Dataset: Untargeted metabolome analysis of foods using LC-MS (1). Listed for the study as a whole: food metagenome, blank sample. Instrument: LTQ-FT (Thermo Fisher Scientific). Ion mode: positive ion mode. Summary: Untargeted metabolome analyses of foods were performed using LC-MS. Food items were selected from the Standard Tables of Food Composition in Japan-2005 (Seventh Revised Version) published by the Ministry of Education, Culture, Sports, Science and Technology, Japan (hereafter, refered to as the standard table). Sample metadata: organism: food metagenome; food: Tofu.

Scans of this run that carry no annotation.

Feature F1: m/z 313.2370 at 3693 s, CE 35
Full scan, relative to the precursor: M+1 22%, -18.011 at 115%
M/Z	RA
277.1348	6
295.1862	100

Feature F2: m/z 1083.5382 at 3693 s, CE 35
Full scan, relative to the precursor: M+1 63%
M/Z	RA
753.0247	83
877.4741	18
966.5048	67
991.3965	100

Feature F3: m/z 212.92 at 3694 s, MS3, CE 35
M/Z	RA
195.1931	100

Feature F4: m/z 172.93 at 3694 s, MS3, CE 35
M/Z	RA
85.8200	68
155.0743	100

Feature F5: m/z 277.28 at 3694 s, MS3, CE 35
M/Z	RA
120.9969	9
135.0049	16
147.0412	10
149.0961	34
161.0887	14
163.0626	20
165.1511	43
175.1818	10
177.0389	11
179.0957	11
195.0579	12
207.0672	24
217.2710	11
221.1069	23
231.2638	16
235.2398	9
241.2216	38
259.2874	100

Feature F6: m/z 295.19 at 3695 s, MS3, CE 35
M/Z	RA
165.0179	3
253.0869	4
259.2063	4
277.2869	100

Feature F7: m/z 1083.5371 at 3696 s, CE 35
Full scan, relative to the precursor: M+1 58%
M/Z	RA
419.5893	59
963.4536	100

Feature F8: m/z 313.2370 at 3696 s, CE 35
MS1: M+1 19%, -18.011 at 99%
M/Z	RA
277.2557	4
295.1754	100

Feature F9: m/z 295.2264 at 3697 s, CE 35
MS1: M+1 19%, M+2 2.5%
M/Z	RA
259.2967	4
277.2023	100

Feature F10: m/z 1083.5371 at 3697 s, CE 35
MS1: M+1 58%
M/Z	RA
445.1116	13
573.6932	11
597.3119	35
1048.9551	100

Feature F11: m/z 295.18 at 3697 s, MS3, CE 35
M/Z	RA
139.2079	4
241.2083	4
277.2455	100

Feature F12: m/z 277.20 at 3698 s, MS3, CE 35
M/Z	RA
121.0431	10
135.0878	15
147.0788	8
149.1266	19
161.0983	14
163.1405	20
165.1137	29
176.9886	10
193.2085	9
195.1631	15
207.0616	27
217.2750	8
221.1339	26
231.2452	21
235.0969	12
241.2651	40
249.2065	7
259.2499	100

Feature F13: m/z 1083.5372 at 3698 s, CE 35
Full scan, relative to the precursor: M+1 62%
M/Z	RA
497.3467	12
524.9802	20
656.6208	4
871.1133	20
1048.2749	14
1068.0359	20
1071.3759	100

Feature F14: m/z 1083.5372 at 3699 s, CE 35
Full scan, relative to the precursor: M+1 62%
M/Z	RA
474.1853	100
650.9912	24
754.4537	26
860.5264	19
1001.4343	38
1038.2849	21
1041.5905	25

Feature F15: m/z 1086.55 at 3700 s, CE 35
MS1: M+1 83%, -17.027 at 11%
M/Z	RA
743.4597	19
781.2146	12
818.2673	19
863.4530	18
927.1464	9
985.0334	81
997.7570	36
999.4305	14
1036.8390	25
1042.7593	58
1058.5024	51
1068.7095	100
1072.7505	55

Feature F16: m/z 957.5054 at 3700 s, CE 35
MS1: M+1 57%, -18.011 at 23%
M/Z	RA
357.3882	73
398.0257	22
591.5247	25
596.1450	47
614.9838	45
616.0856	74
632.1053	100
680.1426	10
723.6938	70
872.4984	20
899.4766	99

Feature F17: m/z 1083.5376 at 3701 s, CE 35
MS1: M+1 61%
M/Z	RA
891.7010	11
1041.1362	19
1069.9426	100

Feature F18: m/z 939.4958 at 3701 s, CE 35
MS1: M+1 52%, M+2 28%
M/Z	RA
379.0738	22
421.3416	88
423.3858	17
439.2250	18
457.4548	13
477.4578	25
565.4144	74
579.5294	49
597.3226	33
615.3275	33
649.3912	20
689.4808	25
723.4660	100
741.4017	38
758.7536	30
759.5156	43
903.4554	19
920.8611	68

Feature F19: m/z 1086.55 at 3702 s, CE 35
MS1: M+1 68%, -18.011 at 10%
M/Z	RA
561.6144	33
617.3939	61
658.6748	26
678.7459	75
705.8977	71
837.2251	69
876.5543	12
877.2421	90
979.1677	100

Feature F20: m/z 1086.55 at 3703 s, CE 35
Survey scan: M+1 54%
M/Z	RA
616.6470	15
754.5680	34
1010.2764	71
1030.3923	13
1037.5936	16
1052.4048	100

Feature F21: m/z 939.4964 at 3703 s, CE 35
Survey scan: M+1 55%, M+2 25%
M/Z	RA
335.4075	17
401.4743	19
421.3883	67
439.1465	20
491.4670	70
505.9302	13
529.6436	15
564.8665	100
565.4785	93
569.2222	25
570.2290	14
579.3593	34
583.3704	98
597.3462	93
615.2236	52
723.4268	76
741.2461	29
759.3594	27

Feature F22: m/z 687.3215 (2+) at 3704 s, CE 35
M/Z	RA
427.3936	40
493.1242	21
509.5629	28
523.3599	25
527.3892	43
528.1633	50
532.6318	72
550.0782	77
568.2212	77
629.3339	23
631.6960	42
632.3928	34
651.3165	100
693.9468	43
741.4829	18
872.9316	23
1034.2449	18
1266.7296	31

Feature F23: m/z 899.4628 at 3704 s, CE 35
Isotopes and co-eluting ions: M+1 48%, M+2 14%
M/Z	RA
288.6911	31
439.2354	19
525.6265	12
550.3036	64
645.4837	38
719.3170	32
758.5235	100
881.4477	34

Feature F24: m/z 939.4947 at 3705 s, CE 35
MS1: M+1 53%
M/Z	RA
295.2554	7
334.8055	16
364.6989	9
421.4573	20
439.5251	38
449.1718	16
503.5562	11
507.3113	11
547.2811	26
565.3652	57
579.4166	16
583.1506	44
597.4160	100
601.4787	28
615.5961	6
649.4716	17
723.3945	31
779.0546	7

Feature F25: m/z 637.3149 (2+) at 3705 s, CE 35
M/Z	RA
186.9752	11
462.0966	23
473.8198	27
475.1726	100
494.4649	11
555.7332	16
564.1383	54
601.4042	13
604.3290	10
605.4355	12
613.4409	12
619.2916	16
742.2800	12
788.8917	8
923.2109	36
947.2593	13
965.2167	19
1068.9058	24

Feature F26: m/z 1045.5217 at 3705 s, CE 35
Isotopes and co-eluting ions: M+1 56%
M/Z	RA
452.8716	38
707.4991	52
809.7113	100
874.7848	87
903.2991	74
926.7061	96
928.2451	27
965.1731	100

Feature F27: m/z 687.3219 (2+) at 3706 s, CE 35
M/Z	RA
449.2623	48
509.9401	46
513.2758	56
527.9682	85
532.3632	70
540.4006	61
543.3063	43
568.2758	77
589.7728	45
591.3568	58
632.2496	71
650.4741	100
655.1262	48
666.5093	69
668.2499	93
669.2203	47
981.4686	43
1042.6716	45

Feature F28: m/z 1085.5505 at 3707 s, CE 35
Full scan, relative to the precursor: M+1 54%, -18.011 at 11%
M/Z	RA
519.2054	97
994.0660	82
994.9142	100

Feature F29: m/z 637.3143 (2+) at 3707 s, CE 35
M/Z	RA
386.1259	27
423.4078	8
453.2407	7
473.9701	38
475.2884	100
482.8125	11
495.2600	19
496.2386	18
535.1268	17
556.0222	41
561.5872	7
564.2117	32
604.3730	41
605.1962	31
618.5841	10
922.8730	20
965.0935	23
1068.8906	9

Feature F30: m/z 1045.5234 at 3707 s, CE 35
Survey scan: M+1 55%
M/Z	RA
483.7175	4
860.6912	15
878.7382	5
928.6219	11
952.4049	100

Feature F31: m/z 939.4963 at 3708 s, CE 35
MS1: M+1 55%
M/Z	RA
279.1741	15
316.0677	5
361.1359	15
378.0866	13
380.3203	8
416.1594	15
440.3362	11
457.4216	15
583.2503	10
584.3474	4
598.4577	100
610.3152	17
724.0895	18
742.1262	16
820.9236	11
881.9214	12
887.9537	15

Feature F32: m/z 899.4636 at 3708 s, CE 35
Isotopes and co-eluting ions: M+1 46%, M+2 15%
M/Z	RA
478.2029	12
537.6021	25
539.4869	22
665.0327	19
682.4838	41
705.5341	75
730.9781	24
779.2960	100
780.2764	25
781.6224	22

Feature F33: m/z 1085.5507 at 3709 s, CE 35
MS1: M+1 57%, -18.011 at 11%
M/Z	RA
409.2275	42
737.0706	68
801.9381	21
960.8163	21
1017.1360	19
1018.0032	100
1022.3218	12
1070.0854	32

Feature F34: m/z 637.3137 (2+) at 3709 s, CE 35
M/Z	RA
244.2064	11
406.0635	15
410.4653	10
431.5791	13
461.9999	8
464.4326	12
475.2324	100
483.3694	16
496.4214	17
556.4093	27
564.2103	90
570.8546	14
604.5093	15
605.3554	55
771.2305	24
923.2209	11
924.5516	6
965.0884	7

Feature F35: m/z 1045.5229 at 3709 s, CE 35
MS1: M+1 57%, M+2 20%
M/Z	RA
333.9366	95
417.2269	52
512.9974	34
730.3535	77
739.6548	36
829.4274	99
882.1483	22
905.4695	41
952.8292	100
958.9860	43
988.7550	38
1017.1957	78
1026.9647	56
1027.9722	46

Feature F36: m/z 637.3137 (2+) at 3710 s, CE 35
M/Z	RA
309.0026	5
386.0234	8
395.1036	7
462.1045	20
473.9984	20
475.1567	26
529.1401	5
535.0578	4
554.9061	4
556.0815	9
564.1166	100
567.3692	5
605.1628	13
771.4121	5
789.2282	21
923.2695	18
965.2966	24
1068.8756	9

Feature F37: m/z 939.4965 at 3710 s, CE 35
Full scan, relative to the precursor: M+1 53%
M/Z	RA
366.2934	43
381.1736	35
404.1891	22
420.9545	93
458.0441	32
489.1857	21
517.1831	19
539.9979	17
565.0060	20
566.3490	70
692.5561	17
723.7505	100
724.5294	50
727.2978	17
734.4127	80
740.9538	28
742.0984	54
760.2943	19

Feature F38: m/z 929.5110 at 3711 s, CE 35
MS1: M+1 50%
M/Z	RA
396.3819	18
658.3721	30
783.0870	100
851.4738	44
893.7719	46

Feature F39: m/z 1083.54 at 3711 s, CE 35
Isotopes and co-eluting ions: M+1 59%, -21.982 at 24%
M/Z	RA
877.1802	13
937.3979	25
989.7388	100
1007.4399	10
1021.6949	15
1039.4976	63
1052.2917	46
1065.5157	35

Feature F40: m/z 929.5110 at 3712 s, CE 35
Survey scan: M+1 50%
M/Z	RA
402.4910	18
467.4329	75
478.5221	29
521.2756	30
559.3922	26
709.3088	26
732.8105	56
771.8478	100
791.2256	82
912.5535	15

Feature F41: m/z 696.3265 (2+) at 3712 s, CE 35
M/Z	RA
390.0507	15
396.9990	16
494.4410	29
560.6832	17
578.1165	25
606.4641	100
621.3234	25
643.4926	27
650.1141	43
660.1801	16
669.0466	54
674.3087	20
677.5699	85
679.3183	30
793.3301	41
852.0308	37
1066.8534	30
1282.7643	26

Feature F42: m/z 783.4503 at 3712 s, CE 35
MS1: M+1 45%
M/Z	RA
457.2145	100
513.2722	9
645.3464	19
647.3691	21
721.4665	10
764.8541	23

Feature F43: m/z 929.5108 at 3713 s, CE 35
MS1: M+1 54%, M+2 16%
M/Z	RA
305.0446	18
342.6753	7
428.4056	7
588.9594	22
627.3354	9
633.2070	15
784.5303	15
797.3333	12
913.5315	100

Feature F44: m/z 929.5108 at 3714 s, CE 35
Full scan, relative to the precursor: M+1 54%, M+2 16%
M/Z	RA
469.1129	26
497.5419	100
895.1040	51

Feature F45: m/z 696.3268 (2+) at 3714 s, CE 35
M/Z	RA
256.0576	32
268.1951	47
283.7792	39
353.4576	49
365.1875	51
406.9112	44
432.4003	58
438.6706	38
502.4962	46
532.9885	42
539.6584	100
558.5209	50
559.5187	44
647.4378	68
675.3133	80
875.2314	69
898.1288	68
934.6186	28

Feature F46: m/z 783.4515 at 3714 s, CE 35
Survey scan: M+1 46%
M/Z	RA
440.0623	33
457.1694	9
459.5256	23
490.2750	29
519.3782	11
553.4399	8
591.2245	18
739.5592	7
740.2661	100
747.0305	11
765.3677	12

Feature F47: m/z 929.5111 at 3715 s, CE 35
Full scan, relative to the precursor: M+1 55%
M/Z	RA
525.3365	56
531.7443	50
767.4833	84
817.1464	36
899.7939	100

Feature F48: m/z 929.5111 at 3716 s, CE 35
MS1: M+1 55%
M/Z	RA
401.0434	41
462.3442	89
583.4442	100
757.3443	83

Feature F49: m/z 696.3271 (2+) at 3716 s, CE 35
M/Z	RA
349.8622	15
413.1094	10
448.4022	27
451.1804	12
468.2677	18
564.1388	59
582.3506	20
608.3956	10
652.4622	8
664.0546	8
665.2875	12
677.8071	100
678.5698	54
679.5734	7
686.8629	16
788.9250	19
866.5620	29
943.2026	42

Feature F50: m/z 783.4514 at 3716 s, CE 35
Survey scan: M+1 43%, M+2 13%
M/Z	RA
369.6752	18
376.3884	16
439.5200	12
452.7832	23
457.0972	31
534.0163	44
551.8892	9
615.0633	29
693.5777	24
709.3676	17
729.2471	45
749.3619	100
765.4738	58

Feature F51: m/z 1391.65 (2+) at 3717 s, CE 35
M/Z	RA
1901.4827	12
1907.5907	12
1924.1251	12
1931.8318	10
1936.0948	55
1946.6752	19
1950.7957	49
1952.8776	12
1955.2595	10
1957.3314	15
1958.3556	24
1959.3646	28
1968.7268	17
1979.1418	100
1981.5275	17
1982.8712	32
1985.8173	22
1993.1566	12

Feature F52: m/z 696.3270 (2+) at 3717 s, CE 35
M/Z	RA
373.4375	9
407.0879	40
465.5484	19
511.5360	9
635.7073	32
650.3933	17
658.1367	46
665.0986	33
678.1483	56
679.2956	18
711.5898	42
867.4554	100

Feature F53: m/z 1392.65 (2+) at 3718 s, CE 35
M/Z	RA
1828.6969	9
1831.1498	9
1932.6039	14
1937.9528	100
1956.2917	15
1960.3157	4
1974.4200	6
1977.5995	8
1981.2347	8
1983.2465	11
1984.8470	75
1992.0286	46
1997.6127	10

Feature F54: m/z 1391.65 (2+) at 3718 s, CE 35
M/Z	RA
1863.9675	7
1887.4491	5
1890.0558	52
1920.7419	10
1926.1233	68
1932.9467	24
1936.4708	7
1939.6116	82
1950.2399	100
1953.3209	13
1959.5172	45
1968.2789	10
1972.7579	76
1974.8529	20
1979.1151	29
1980.7839	51
1990.2726	23
1992.4838	31

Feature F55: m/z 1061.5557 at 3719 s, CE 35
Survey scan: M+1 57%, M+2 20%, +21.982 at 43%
M/Z	RA
389.4994	88
723.4828	100
856.7838	74
1043.8065	75

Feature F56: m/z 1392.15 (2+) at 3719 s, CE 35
M/Z	RA
1705.6730	7
1925.6405	4
1931.0740	6
1932.0829	8
1939.2509	9
1945.1511	36
1977.4630	17
1978.6427	4
1979.4547	4
1982.7131	12
1984.6439	42
1987.2063	4
1988.0876	4
1997.5494	100
1998.9109	18
1999.8202	3

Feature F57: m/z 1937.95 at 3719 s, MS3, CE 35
M/Z	RA
1819.1172	3
1822.8223	3
1834.8350	12
1835.8174	11
1842.0071	9
1848.1509	3
1852.6245	6
1876.0024	8
1886.5752	14
1892.5039	3
1917.7537	22
1918.6111	18
1922.0298	100

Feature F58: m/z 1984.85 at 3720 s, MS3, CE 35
M/Z	RA
1831.0042	11
1846.7893	4
1907.5166	7
1913.8379	11
1926.6042	5
1937.5247	11
1941.6946	9
1947.9548	14
1952.2751	10
1958.1404	5
1960.1418	76
1961.1477	6
1966.2986	6
1973.3887	9
1975.0974	7
1978.9822	100
1981.3501	57
1982.4099	5

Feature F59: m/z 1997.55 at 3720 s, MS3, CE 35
M/Z	RA
1805.1948	4
1844.9866	3
1880.3259	6
1913.7673	4
1916.3032	14
1939.9810	3
1944.8484	4
1971.6741	100
1985.8755	4
1986.7561	55
1989.8977	33
1991.8191	5

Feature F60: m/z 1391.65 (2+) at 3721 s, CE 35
M/Z	RA
1896.7874	5
1916.7235	5
1919.2631	7
1920.1459	7
1921.0133	4
1922.5378	8
1936.0510	6
1944.9553	6
1946.0297	4
1967.7644	8
1969.5570	9
1972.5646	17
1985.4957	46
1988.8151	100
1990.9762	17
1992.5372	4
1998.2963	13
1999.3717	7
